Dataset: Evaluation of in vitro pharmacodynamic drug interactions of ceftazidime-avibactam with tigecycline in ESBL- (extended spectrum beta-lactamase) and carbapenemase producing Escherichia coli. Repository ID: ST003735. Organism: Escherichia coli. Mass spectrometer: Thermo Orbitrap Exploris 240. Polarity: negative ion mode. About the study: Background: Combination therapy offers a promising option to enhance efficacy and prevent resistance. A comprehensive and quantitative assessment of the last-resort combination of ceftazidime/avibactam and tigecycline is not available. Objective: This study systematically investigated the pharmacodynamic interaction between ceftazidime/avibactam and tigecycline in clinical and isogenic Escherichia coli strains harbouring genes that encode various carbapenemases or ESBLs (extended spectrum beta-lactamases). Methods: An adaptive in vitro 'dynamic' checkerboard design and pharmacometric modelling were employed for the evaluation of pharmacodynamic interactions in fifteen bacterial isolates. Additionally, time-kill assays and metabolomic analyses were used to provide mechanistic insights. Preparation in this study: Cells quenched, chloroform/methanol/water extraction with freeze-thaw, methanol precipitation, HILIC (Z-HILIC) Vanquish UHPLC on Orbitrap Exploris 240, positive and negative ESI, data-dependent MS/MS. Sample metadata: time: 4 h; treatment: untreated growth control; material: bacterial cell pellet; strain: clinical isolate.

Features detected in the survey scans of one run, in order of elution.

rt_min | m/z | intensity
1.57 | 173.0835 | 4.2e5
1.57 | 210.0787 | 4.2e5
1.57 | 160.0631 | 4.0e5
1.57 | 148.0631 | 3.9e5
1.57 | 138.0674 | 3.7e5
1.57 | 199.0740 | 3.5e5
1.57 | 273.1345 | 3.4e5
1.57 | 161.0471 | 3.4e5
1.57 | 108.0568 | 3.2e5
1.57 | 169.0521 | 3.2e5
1.57 | 645.4500 | 3.1e5
1.57 | 189.0784 | 3.0e5
1.57 | 188.0944 | 3.0e5
1.57 | 187.0739 | 2.8e5
1.57 | 162.0675 | 2.8e5
1.57 | 134.0725 | 2.8e5
1.57 | 187.0628 | 2.6e5
1.57 | 173.0471 | 2.4e5
1.57 | 162.0788 | 2.2e5
1.57 | 160.0518 | 2.2e5
1.57 | 327.1639 | 2.1e5
1.57 | 216.0893 | 2.1e5
1.57 | 146.0725 | 2.1e5
1.57 | 121.0286 | 2.1e5
1.57 | 226.0850 | 2.1e5
1.57 | 240.1004 | 2.1e5
1.57 | 215.1654 | 2.0e5
1.57 | 80.0255 | 1.9e5
1.57 | 200.0580 | 1.7e5
1.57 | 201.0784 | 1.7e5
1.57 | 309.1747 | 1.6e5
1.57 | 86.0248 | 1.5e5
1.57 | 214.1101 | 1.5e5
1.57 | 178.0624 | 1.3e5
1.57 | 96.0092 | 1.1e5
1.57 | 190.0624 | 1.1e5
1.57 | 214.0930 | 1.1e5
1.58 | 115.0766 | 2.1e6
1.58 | 68.0143 | 1.7e6
1.58 | 163.0628 | 1.4e6
1.58 | 67.0303 | 1.3e6
1.58 | 269.1396 | 1.3e6
1.58 | 122.0361 | 1.2e6
1.58 | 171.0679 | 1.1e6
1.58 | 99.0201 | 1.1e6
1.58 | 108.0205 | 1.1e6
1.58 | 700.4870 | 1.0e6
1.58 | 69.0095 | 9.2e5
1.58 | 104.0256 | 8.7e5
1.58 | 313.0361 | 8.6e5
1.58 | 79.0303 | 7.4e5
1.58 | 206.9600 | 7.3e5
1.58 | 184.0631 | 7.1e5
1.58 | 82.0299 | 6.9e5
1.58 | 198.0788 | 6.4e5
1.58 | 459.2063 | 5.9e5
1.58 | 200.0939 | 5.8e5
1.58 | 149.0471 | 5.3e5
1.58 | 715.0036 | 4.7e5
1.58 | 110.0361 | 4.7e5
1.58 | 95.0252 | 4.6e5
1.58 | 175.0627 | 4.5e5
1.58 | 78.0571 | 4.4e5
1.58 | 205.0732 | 4.3e5
1.58 | 93.0095 | 3.7e5
1.58 | 155.0366 | 3.3e5
1.58 | 135.0202 | 3.2e5
1.58 | 223.0740 | 3.0e5
1.58 | 183.0678 | 3.0e5
1.58 | 170.0474 | 3.0e5
1.58 | 201.0897 | 2.8e5
1.58 | 185.0835 | 2.7e5
1.58 | 202.0736 | 2.7e5
1.58 | 182.0475 | 2.6e5
1.58 | 137.0359 | 2.5e5
1.58 | 81.0459 | 2.4e5
1.58 | 193.0890 | 2.4e5
1.58 | 188.0579 | 2.3e5
1.58 | 285.1345 | 2.3e5
1.58 | 241.1447 | 2.3e5
1.58 | 164.0468 | 2.2e5
1.58 | 659.4658 | 2.0e5
1.58 | 499.2372 | 1.9e5
1.58 | 238.0849 | 1.7e5
1.58 | 156.0570 | 1.7e5
1.58 | 158.0726 | 1.5e5
1.58 | 239.9704 | 1.4e5
1.58 | 183.1392 | 1.4e5
1.58 | 293.1272 | 1.2e5
1.58 | 203.0941 | 1.2e5
1.58 | 235.0740 | 1.2e5
1.59 | 177.0924 | 2.1e6
1.59 | 674.4768 | 2.1e6
1.59 | 690.5095 | 2.1e6
1.59 | 483.2733 | 1.7e6
1.59 | 116.9347 | 1.6e6
1.59 | 85.0296 | 1.6e6
1.59 | 173.1185 | 1.5e6
1.59 | 676.4927 | 1.5e6
1.59 | 509.2890 | 1.5e6
1.59 | 660.4610 | 1.3e6
1.59 | 181.0179 | 1.3e6
1.59 | 756.5542 | 1.2e6
1.59 | 187.1342 | 1.1e6
1.59 | 203.8692 | 1.1e6
1.59 | 125.9005 | 1.1e6
1.59 | 163.0404 | 1.0e6
1.59 | 125.0358 | 1.0e6
1.59 | 266.0746 | 1.0e6
1.59 | 149.9449 | 1.0e6
1.59 | 130.9314 | 1.0e6
1.59 | 409.2368 | 9.7e5
1.59 | 634.4456 | 8.8e5
1.59 | 163.0767 | 8.7e5
1.59 | 205.8674 | 8.6e5
1.59 | 227.1292 | 8.4e5
1.59 | 251.0595 | 7.5e5
1.59 | 125.8993 | 7.0e5
1.59 | 103.9569 | 6.7e5
1.59 | 183.1029 | 6.4e5
1.59 | 207.0124 | 6.3e5
1.59 | 216.9945 | 6.1e5
1.59 | 167.0386 | 5.9e5
1.59 | 481.2576 | 5.8e5
1.59 | 351.1857 | 5.7e5
1.59 | 101.0245 | 5.6e5
1.59 | 71.0139 | 5.0e5
1.59 | 127.8975 | 4.8e5
1.59 | 169.0873 | 4.6e5
1.59 | 201.1499 | 4.1e5
1.59 | 648.4606 | 3.8e5
1.59 | 215.1290 | 3.6e5
1.59 | 155.0716 | 3.5e5
1.59 | 171.9581 | 3.5e5
1.59 | 105.9550 | 3.4e5
1.59 | 205.0872 | 3.4e5
1.59 | 79.6146 | 3.4e5
1.59 | 203.9397 | 3.3e5
1.59 | 257.1397 | 3.3e5
1.59 | 199.0978 | 3.2e5
1.59 | 227.0927 | 2.9e5
1.59 | 229.1447 | 2.7e5
1.59 | 217.1447 | 2.5e5
1.59 | 241.0307 | 2.5e5
1.59 | 187.0978 | 2.2e5
1.59 | 267.0908 | 2.1e5
1.59 | 127.0766 | 2.0e5
1.59 | 245.1397 | 2.0e5
1.59 | 243.1604 | 1.9e5
1.59 | 224.0944 | 1.8e5
1.59 | 243.1242 | 1.8e5
1.59 | 215.0932 | 1.6e5
1.59 | 222.0787 | 1.4e5
1.59 | 259.1192 | 1.2e5
1.60 | 314.7293 | 2.1e6
1.60 | 221.8008 | 2.1e6
1.60 | 310.7336 | 1.7e6
1.60 | 196.9722 | 1.6e6
1.60 | 225.7961 | 1.3e6
1.60 | 303.7658 | 1.2e6
1.60 | 478.2945 | 1.2e6
1.60 | 464.2788 | 1.1e6
1.60 | 216.8306 | 9.9e5
1.60 | 316.7268 | 7.9e5
1.60 | 236.8795 | 7.6e5
1.60 | 157.0873 | 6.7e5
1.60 | 238.8777 | 6.3e5
1.60 | 275.0115 | 5.2e5
1.60 | 283.9067 | 5.0e5
1.60 | 169.0985 | 3.8e5
1.60 | 227.7938 | 3.1e5
1.60 | 239.0599 | 2.1e5
1.60 | 247.8433 | 2.0e5
1.61 | 101.0609 | 1.6e6
1.61 | 241.0833 | 5.4e5
1.61 | 451.2666 | 1.3e5
1.61 | 214.1452 | 1.1e5
1.62 | 277.0599 | 2.6e5
1.62 | 158.8711 | 1.4e5
1.62 | 412.3188 | 8.5e4
1.63 | 111.0201 | 1.6e6
1.63 | 141.0171 | 1.1e6
1.63 | 87.0452 | 5.6e5
1.63 | 143.0716 | 1.7e5
1.64 | 134.8948 | 4.1e5
1.64 | 136.8918 | 1.5e5
1.64 | 319.1303 | 7.9e4
1.65 | 249.1359 | 1.2e6
1.65 | 285.1128 | 9.6e4
1.65 | 137.0246 | 8.0e4
1.66 | 196.0713 | 2.7e5
1.66 | 247.0589 | 9.2e4
1.67 | 93.0347 | 2.2e5
1.69 | 107.0364 | 7.8e5
1.69 | 145.0522 | 6.5e5
1.69 | 107.0445 | 5.8e5
1.69 | 130.0412 | 5.0e5
1.69 | 133.0521 | 4.2e5
1.69 | 118.0412 | 4.0e5
1.69 | 131.0365 | 3.8e5
1.69 | 65.9986 | 3.0e5
1.69 | 105.0459 | 2.9e5
1.69 | 147.0678 | 2.7e5
1.69 | 136.0518 | 2.4e5
1.69 | 110.0361 | 2.3e5
1.69 | 116.0256 | 1.5e5
1.69 | 81.0459 | 1.5e5
1.69 | 104.0255 | 1.4e5
1.69 | 66.0098 | 1.3e5
1.69 | 149.0470 | 1.2e5
1.69 | 200.0944 | 1.2e5
1.69 | 90.0099 | 9.9e4
1.69 | 161.0471 | 9.1e4
1.69 | 84.0285 | 7.6e4
1.69 | 121.0409 | 7.2e4
1.70 | 163.0403 | 7.9e5
1.70 | 91.0554 | 1.8e5
1.70 | 121.0296 | 1.1e5
1.71 | 169.8339 | 9.6e5
1.71 | 186.1137 | 3.2e5
1.71 | 173.8293 | 1.6e5
1.72 | 167.8369 | 1.1e6
1.72 | 171.8320 | 3.6e5
1.72 | 112.0171 | 1.0e5
1.73 | 153.0229 | 8.4e4
1.73 | 163.9085 | 7.2e4
1.75 | 163.0840 | 9.4e4
1.76 | 136.8634 | 2.0e5
1.76 | 285.1457 | 1.4e5
1.76 | 160.9357 | 9.7e4
1.76 | 73.0379 | 8.8e4
1.77 | 180.0338 | 2.3e5
1.77 | 159.0680 | 1.1e5
1.77 | 145.0872 | 7.9e4
1.79 | 315.0949 | 4.2e5
1.79 | 193.0719 | 9.5e4
1.79 | 157.8726 | 7.3e4
1.80 | 155.8743 | 2.6e5
1.80 | 133.0507 | 7.2e4
1.82 | 141.0171 | 1.2e6
1.82 | 181.0178 | 1.3e5
1.83 | 136.8634 | 2.8e5
1.83 | 233.1046 | 1.1e5
1.87 | 141.0171 | 1.3e6
1.87 | 171.0124 | 3.5e5
1.87 | 208.9348 | 2.4e5
1.87 | 166.0512 | 2.0e5
1.87 | 100.9337 | 1.1e5
1.87 | 271.1665 | 1.0e5
1.89 | 203.0352 | 2.2e5
1.91 | 134.8651 | 4.8e5
1.91 | 213.0897 | 8.3e4
1.92 | 329.1529 | 1.5e5
1.92 | 186.0788 | 1.3e5
1.92 | 157.0523 | 1.2e5
1.92 | 194.9740 | 1.0e5
1.93 | 168.0668 | 1.6e5
1.93 | 210.9318 | 1.0e5
1.94 | 132.8680 | 9.3e5
1.94 | 253.2175 | 5.4e5
1.94 | 342.2403 | 3.1e5
1.94 | 378.2173 | 1.9e5
1.96 | 83.0252 | 1.2e6
1.96 | 167.8369 | 9.0e5
1.96 | 145.0521 | 3.2e5
1.96 | 107.0364 | 3.0e5
1.96 | 132.0569 | 2.9e5
1.96 | 107.0445 | 2.5e5
1.96 | 130.0412 | 2.4e5
1.96 | 120.0569 | 1.7e5
1.96 | 131.0365 | 1.6e5
1.96 | 133.0521 | 1.6e5
1.96 | 405.2362 | 1.5e5
1.96 | 159.0680 | 1.4e5
1.96 | 105.0460 | 1.2e5
1.96 | 123.0565 | 1.2e5
1.96 | 147.0678 | 1.1e5
1.96 | 116.0256 | 8.8e4
1.96 | 134.0726 | 8.6e4
1.96 | 150.0674 | 7.5e4
1.99 | 61.0182 | 2.1e6
1.99 | 180.9238 | 1.7e5
1.99 | 286.9122 | 9.1e4
1.99 | 328.1689 | 7.6e4
2.00 | 141.0171 | 1.2e6
2.00 | 182.9218 | 7.7e4
2.02 | 171.0679 | 1.7e5
2.02 | 107.0364 | 1.5e5
2.02 | 203.9397 | 1.4e5
2.02 | 157.0522 | 1.3e5
2.02 | 186.0787 | 1.2e5
2.02 | 145.0521 | 1.1e5
2.02 | 107.0445 | 9.7e4
2.02 | 163.0628 | 9.3e4
2.02 | 194.9740 | 8.5e4
2.02 | 198.0788 | 8.3e4
2.06 | 167.8369 | 7.5e5
2.06 | 232.9249 | 1.3e5
2.06 | 320.0738 | 8.2e4
2.07 | 61.9890 | 8.7e4
2.07 | 293.0549 | 7.6e4
2.08 | 194.9739 | 1.1e5
2.10 | 410.1173 | 1.8e5
2.11 | 167.8369 | 8.7e5
2.11 | 383.0982 | 1.1e5
2.11 | 347.1214 | 9.7e4
2.14 | 354.2040 | 1.4e5
2.15 | 143.0715 | 1.5e5
2.15 | 390.1809 | 1.4e5
2.16 | 124.9916 | 9.4e5
2.16 | 132.0569 | 1.8e5
2.16 | 417.1998 | 1.6e5
2.16 | 194.8559 | 1.1e5
2.17 | 61.0182 | 2.1e6
2.17 | 196.8531 | 7.4e4
2.18 | 132.8680 | 8.8e5
2.18 | 136.8634 | 2.0e5
2.19 | 167.8369 | 7.6e5
2.20 | 165.0229 | 1.6e5
2.23 | 167.8369 | 8.4e5
2.23 | 65.0146 | 8.3e5
2.23 | 109.0409 | 3.7e5
2.23 | 107.0364 | 2.2e5
2.23 | 145.0522 | 1.9e5
2.23 | 107.0445 | 1.9e5
2.23 | 132.0569 | 1.6e5
2.23 | 130.0412 | 1.3e5
2.23 | 120.0569 | 1.2e5
2.23 | 157.0523 | 1.2e5
2.23 | 171.0680 | 1.1e5
2.23 | 133.0521 | 1.1e5
2.23 | 131.0365 | 1.1e5
2.23 | 186.0787 | 1.0e5
2.23 | 118.0412 | 9.7e4
2.23 | 159.0679 | 8.9e4
2.23 | 147.0679 | 8.4e4
2.23 | 121.0521 | 8.1e4
2.23 | 148.0518 | 8.0e4
2.23 | 163.0628 | 7.8e4
2.24 | 73.0296 | 9.6e5
2.24 | 126.9531 | 2.4e5
2.24 | 121.0297 | 1.3e5
2.26 | 115.0402 | 3.1e5
2.29 | 131.0715 | 3.2e5
2.30 | 132.8680 | 7.9e5
2.31 | 197.0431 | 1.5e5
2.32 | 231.9459 | 9.8e4
2.33 | 141.0171 | 1.2e6
2.33 | 134.0474 | 9.7e5
2.33 | 411.1084 | 9.9e4
2.33 | 255.0889 | 7.4e4
2.34 | 167.8369 | 7.3e5
2.35 | 375.1318 | 7.7e4
2.36 | 109.0409 | 3.2e5
2.36 | 107.0365 | 2.3e5
2.36 | 145.0522 | 1.9e5
2.36 | 107.0445 | 1.7e5
2.36 | 124.0518 | 1.7e5
2.36 | 132.0569 | 1.5e5
2.36 | 130.0412 | 1.2e5
2.36 | 171.0680 | 1.1e5
2.36 | 159.0680 | 1.0e5
2.36 | 157.0523 | 8.3e4
2.36 | 136.0518 | 8.3e4
2.36 | 131.0365 | 7.8e4
2.36 | 147.0678 | 7.7e4
2.36 | 186.0787 | 7.3e4
2.36 | 148.0518 | 7.2e4
2.39 | 131.0715 | 3.9e5
2.39 | 243.1716 | 1.2e5
2.40 | 61.0182 | 2.1e6
2.43 | 61.0182 | 2.1e6
2.43 | 329.0855 | 1.1e6
2.43 | 266.0896 | 6.4e5
2.43 | 312.0952 | 2.9e5
2.44 | 326.1109 | 1.8e6
2.45 | 132.8680 | 7.5e5
2.45 | 84.9513 | 1.0e5
2.45 | 309.1705 | 7.7e4
2.46 | 73.0296 | 1.0e6
2.46 | 82.9542 | 3.1e5
2.47 | 145.0522 | 1.9e5
2.47 | 107.0445 | 1.7e5
2.47 | 157.0523 | 1.1e5
2.48 | 192.0529 | 9.9e4
2.50 | 136.8634 | 1.8e5
2.52 | 145.0522 | 1.2e5
2.52 | 107.0445 | 1.2e5
2.54 | 167.8369 | 7.2e5
2.54 | 133.9919 | 6.0e5
2.55 | 61.0182 | 2.0e6
2.55 | 132.8680 | 7.2e5
2.59 | 213.0896 | 7.7e4
2.61 | 146.9661 | 6.4e5
2.61 | 194.9060 | 2.8e5
2.61 | 136.8634 | 1.8e5
2.62 | 167.8369 | 7.7e5
2.63 | 73.0296 | 1.0e6
2.63 | 168.8365 | 1.3e5
2.63 | 172.8302 | 1.0e5
